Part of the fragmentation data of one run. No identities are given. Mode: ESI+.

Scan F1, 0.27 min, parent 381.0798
143.0201 | 6.2 / 155.0266 | 8.3 / 161.0289 | 7.1 / 164.0323 | 6.8 / 170.0345 | 5.0 /
173.0292 | 5.8 / 191.0392 | 11.1 / 200.0446 | 30.2 / 203.0529 | 100.0 / 381.0785 | 30.1

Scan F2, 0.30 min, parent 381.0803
127.0366 | 3.8 / 155.0273 | 4.0 / 161.0304 | 3.3 / 164.0347 | 3.0 / 170.0359 | 3.0 /
173.0308 | 4.6 / 191.0394 | 7.4 / 200.0450 | 16.1 / 203.0536 | 100.0 / 381.0820 | 20.8

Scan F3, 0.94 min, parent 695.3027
146.0611 | 8.2 / 188.0713 | 100.0 / 189.0747 | 14.9 / 205.0984 | 42.8 / 206.1001 | 4.4

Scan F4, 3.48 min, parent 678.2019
107.0498 | 100.0 / 108.0526 | 6.0 / 357.0648 | 3.1 / 375.0643 | 3.5 / 393.0859 | 6.0 /
415.0638 | 38.7

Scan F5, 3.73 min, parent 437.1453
163.0341 | 7.4 / 181.0518 | 8.0 / 213.0912 | 6.7 / 229.0863 | 31.0 / 271.0445 | 8.4 /
303.0502 | 93.9 / 304.0546 | 14.7 / 351.1410 | 13.0 / 393.1502 | 30.6 / 437.1434 | 100.0

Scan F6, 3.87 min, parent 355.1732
158.9985 | 1.6 / 203.0542 | 7.7 / 205.0488 | 15.2 / 353.1598 | 1.9 / 355.1727 | 100.0

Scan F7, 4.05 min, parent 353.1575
107.0497 | 27.8 / 133.0981 | 24.6 / 135.1152 | 20.8 / 153.0157 | 30.5 / 158.9979 | 24.9 /
203.0514 | 30.5 / 219.0187 | 20.5 / 353.1543 | 100.0

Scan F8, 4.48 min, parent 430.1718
105.0193 | 5.0 / 109.0273 | 8.4 / 127.0406 | 15.1 / 145.0505 | 6.3 / 159.0287 | 11.4 /
163.0422 | 3.8 / 165.0922 | 3.3 / 286.0485 | 7.2 / 301.0718 | 100.0 / 302.0778 | 7.2

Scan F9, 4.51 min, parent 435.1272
233.1156 | 3.8 / 286.0517 | 11.9 / 287.0500 | 4.0 / 301.0712 | 100.0 / 302.0741 | 16.6 /
303.0784 | 5.0 / 391.1314 | 4.5 / 433.2222 | 4.1 / 433.2480 | 3.9

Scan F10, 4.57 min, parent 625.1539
287.0561 | 13.1 / 477.9915 | 4.1 / 540.0057 | 12.4 / 558.0190 | 4.0 / 622.0295 | 100.0 /
623.0325 | 21.4

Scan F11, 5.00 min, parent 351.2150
145.1015 | 10.0 / 149.0989 | 5.8 / 161.0980 | 5.5 / 163.1118 | 9.5 / 165.0875 | 6.6 /
349.2001 | 16.7 / 351.2131 | 100.0

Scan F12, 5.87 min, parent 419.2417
149.0194 | 4.6 / 149.0947 | 4.4 / 341.2058 | 5.2 / 359.2199 | 48.2 / 360.2217 | 6.0 /
361.2270 | 4.4 / 417.2167 | 8.6 / 419.2410 | 100.0

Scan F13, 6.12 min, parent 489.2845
261.1515 | 4.9 / 337.1656 | 5.3 / 353.1588 | 26.1 / 354.1646 | 7.8 / 487.2621 | 7.4 /
489.2816 | 100.0

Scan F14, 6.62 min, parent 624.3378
477.9883 | 3.7 / 540.0062 | 11.2 / 558.0169 | 3.4 / 622.0286 | 100.0

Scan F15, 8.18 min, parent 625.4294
475.9938 | 3.5 / 477.9892 | 4.8 / 540.0061 | 14.1 / 558.0173 | 4.2 / 622.0284 | 100.0 /
623.0316 | 24.4

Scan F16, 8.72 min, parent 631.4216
327.1924 | 4.8 / 631.4189 | 100.0

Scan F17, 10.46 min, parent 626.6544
190.8994 | 13.8 / 456.9862 | 4.0 / 478.9968 | 4.4 / 541.0074 | 10.5 / 542.0221 | 5.5 /
559.0228 | 6.9 / 622.0331 | 5.5 / 623.0334 | 100.0 / 624.0320 | 70.1

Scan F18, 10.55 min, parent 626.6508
188.9053 | 6.9 / 190.9036 | 16.7 / 413.9783 | 5.8 / 477.0049 | 8.8 / 540.0037 | 7.2 /
541.0089 | 23.5 / 542.0101 | 6.7 / 623.0311 | 100.0 / 624.0362 | 65.3 / 625.0408 | 6.6

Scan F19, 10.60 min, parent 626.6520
190.9002 | 15.3 / 351.9637 | 5.3 / 457.9911 | 3.7 / 478.9916 | 5.8 / 540.0015 | 4.2 /
541.0074 | 14.9 / 542.0051 | 4.4 / 623.0323 | 100.0 / 624.0356 | 48.5 / 625.0358 | 10.1

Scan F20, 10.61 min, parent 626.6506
190.9048 | 16.2 / 478.0070 | 5.1 / 478.9914 | 6.8 / 540.0079 | 6.5 / 541.0106 | 14.7 /
542.0087 | 9.3 / 622.0322 | 5.7 / 623.0331 | 100.0 / 624.0353 | 70.1 / 625.0433 | 11.0

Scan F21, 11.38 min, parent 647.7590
632.4253 | 5.0 / 632.7479 | 8.3 / 645.4674 | 6.0 / 647.7548 | 100.0

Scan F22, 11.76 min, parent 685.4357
685.2814 | 1.0 / 685.4359 | 100.0

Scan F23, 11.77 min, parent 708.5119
439.2017 | 9.7 / 495.2667 | 67.4 / 496.2697 | 28.2 / 551.3287 | 93.3 / 552.3339 | 38.3 /
607.3913 | 88.3 / 608.3942 | 42.6 / 609.3970 | 8.0 / 663.4534 | 100.0 / 664.4581 | 52.9

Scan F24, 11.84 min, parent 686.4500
80.9486 | 4.2 / 158.9641 | 6.2 / 216.9212 | 12.4 / 226.9505 | 9.2 / 686.4463 | 100.0

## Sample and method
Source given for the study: food metagenome
Acquired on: maXis
Preparation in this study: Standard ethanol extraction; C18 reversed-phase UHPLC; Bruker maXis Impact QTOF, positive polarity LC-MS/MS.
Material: dried oregano
Extract: ethanol
Method: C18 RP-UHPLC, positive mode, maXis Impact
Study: GFOP - Food - Plate20 fruit/veg
